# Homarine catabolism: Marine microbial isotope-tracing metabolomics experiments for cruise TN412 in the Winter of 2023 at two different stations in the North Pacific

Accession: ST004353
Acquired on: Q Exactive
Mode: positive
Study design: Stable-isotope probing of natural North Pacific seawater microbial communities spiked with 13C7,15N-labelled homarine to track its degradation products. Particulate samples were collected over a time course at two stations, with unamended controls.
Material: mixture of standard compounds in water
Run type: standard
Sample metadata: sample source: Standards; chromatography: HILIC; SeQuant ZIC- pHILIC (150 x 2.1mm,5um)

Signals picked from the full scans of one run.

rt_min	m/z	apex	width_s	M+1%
7.67	224.091	1.9e5	11	-
7.67	323.139	8.2e4	16	-
7.67	449.385	7.2e4	14	-
7.67	290.269	4.5e4	17	-
7.67	60.057	3.3e4	27	-
7.69	362.031	1.8e5	12	-
7.69	69.045	7.5e4	19	-
7.69	150.007	6.2e4	15	-
7.69	396.006	4.9e4	19	-
7.69	158.154	3.5e4	11	-
7.70	332.065	1.2e5	15	-
7.70	136.051	6.0e4	8	-
7.70	279.159	4.0e4	15	-
7.70	105.045	4.0e4	18	-
7.70	98.061	3.8e4	21	-
7.70	154.086	3.4e4	12	-
7.72	75.100	4.5e4	87	-
7.73	146.045	4.4e4	19	-
7.73	681.094	3.7e4	11	-
7.73	153.139	3.6e4	11	-
7.75	374.024	1.6e5	20	-
7.75	352.042	1.5e5	19	-
7.76	659.112	4.2e4	13	-
7.76	492.324	3.0e4	8	-
7.78	580.040	1.2e5	8	-
7.78	408.037	4.1e4	7	-
7.78	111.805	3.8e4	10	-
7.79	162.014	8.9e4	16	-
7.79	393.068	8.6e4	15	-
7.79	353.936	7.2e4	29	-
7.79	226.180	4.5e4	20	-
7.79	165.068	3.4e4	19	-
7.81	473.197	2.9e4	4	-
7.82	541.148	2.2e5	17	24
7.82	106.029	7.7e4	13	-
7.82	625.098	4.6e4	16	-
7.82	315.301	4.3e4	9	-
7.82	67.042	3.4e4	13	-
7.82	114.128	3.0e4	5	-
7.82	128.071	2.7e4	7	-
